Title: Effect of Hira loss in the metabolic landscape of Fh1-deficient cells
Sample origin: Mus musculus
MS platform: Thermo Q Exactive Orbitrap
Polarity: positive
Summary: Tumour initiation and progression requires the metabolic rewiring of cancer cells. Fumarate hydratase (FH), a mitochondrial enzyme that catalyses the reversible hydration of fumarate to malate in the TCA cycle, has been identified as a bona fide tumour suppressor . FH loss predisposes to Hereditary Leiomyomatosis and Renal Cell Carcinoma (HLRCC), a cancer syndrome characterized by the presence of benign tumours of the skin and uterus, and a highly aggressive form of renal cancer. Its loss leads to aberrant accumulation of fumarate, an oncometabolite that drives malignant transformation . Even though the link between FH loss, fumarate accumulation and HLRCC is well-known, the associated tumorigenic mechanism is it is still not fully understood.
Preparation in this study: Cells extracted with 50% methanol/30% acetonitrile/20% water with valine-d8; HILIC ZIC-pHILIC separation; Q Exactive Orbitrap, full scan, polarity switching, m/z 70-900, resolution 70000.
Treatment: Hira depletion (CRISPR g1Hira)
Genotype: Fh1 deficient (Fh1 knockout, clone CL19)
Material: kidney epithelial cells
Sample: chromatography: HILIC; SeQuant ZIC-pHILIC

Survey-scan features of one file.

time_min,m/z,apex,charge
2.66,171.078,1.5e6,-
2.66,196.077,1.3e6,-
2.66,124.076,1.2e6,-
2.66,274.055,8.1e5,-
2.66,266.138,4.4e5,-
2.66,195.081,3.9e5,-
2.66,212.079,3.8e5,-
2.66,193.097,3.8e5,-
2.66,235.154,3.5e5,-
2.66,205.143,3.4e5,-
2.66,398.264,2.8e5,-
2.66,130.159,2.6e5,-
2.67,177.055,3.5e5,-
2.67,203.103,3.3e5,-
2.69,471.248,2.1e5,-
2.71,318.279,3.2e5,-
2.73,219.097,1.0e6,-
2.73,157.170,5.6e5,-
2.73,323.174,5.2e5,-
2.73,96.064,3.2e5,-
2.75,258.108,2.1e5,-
2.77,257.153,8.8e5,-
2.77,656.251,5.3e5,1
2.77,377.145,4.4e5,-
2.79,168.069,6.0e5,-
2.79,126.103,4.0e5,-
2.79,376.059,2.6e5,-
2.79,299.160,2.4e5,-
2.81,283.103,3.7e5,-
2.81,151.061,3.5e5,-
2.83,309.326,8.0e5,-
2.83,262.103,2.7e5,-
2.85,446.167,3.4e5,-
2.87,191.048,2.1e5,-
2.89,202.107,1.6e6,1
2.89,453.187,1.5e6,1
2.89,405.199,5.9e5,-
2.89,265.175,4.8e5,-
2.89,221.116,4.4e5,-
2.89,246.114,4.4e5,-
2.89,369.149,3.3e5,-
2.89,258.074,2.3e5,-
2.89,390.223,2.2e5,-
2.91,134.027,1.0e6,-
2.91,184.097,6.7e5,-
2.91,324.091,5.5e5,-
2.91,461.210,3.5e5,-
2.93,323.182,2.3e5,-
2.97,332.005,3.7e5,-
2.97,90.055,3.5e5,-
2.97,257.113,3.4e5,-
2.97,486.280,2.7e5,-
2.97,212.116,2.7e5,-
2.97,178.122,2.7e5,-
2.99,140.082,1.5e6,-
2.99,268.104,1.2e6,-
2.99,251.077,8.8e5,-
2.99,154.097,8.5e5,-
2.99,372.065,8.1e5,-
2.99,151.097,7.9e5,-
2.99,374.062,7.5e5,-
2.99,126.066,7.4e5,-
2.99,185.097,6.9e5,-
2.99,136.087,6.8e5,-
2.99,129.066,6.6e5,-
2.99,110.071,6.2e5,-
2.99,128.082,5.8e5,-
2.99,89.071,5.5e5,-
2.99,156.077,5.2e5,-
2.99,98.984,4.8e5,-
2.99,255.144,4.5e5,-
2.99,231.133,4.3e5,-
2.99,175.108,4.0e5,-
2.99,188.092,3.8e5,-
2.99,117.066,3.6e5,-
2.99,102.067,3.5e5,-
2.99,111.092,3.3e5,-
2.99,164.092,3.3e5,-
2.99,145.097,3.3e5,-
2.99,99.055,3.2e5,-
2.99,155.081,3.2e5,-
2.99,180.087,3.0e5,-
2.99,217.118,3.0e5,-
2.99,218.102,2.9e5,-
2.99,155.067,2.7e5,-
2.99,176.092,2.7e5,-
2.99,248.149,2.6e5,-
2.99,173.092,2.5e5,-
3.00,88.076,1.8e6,-
3.00,479.191,4.6e5,-
3.00,137.046,4.3e5,-
3.00,132.065,3.9e5,-
3.00,249.123,2.6e5,-
3.00,425.178,2.4e5,-
3.00,438.378,2.2e5,-
3.00,328.201,2.2e5,-
3.02,114.066,2.1e6,-
3.02,189.087,8.2e5,-
3.02,188.958,6.4e5,-
3.02,235.080,5.3e5,-
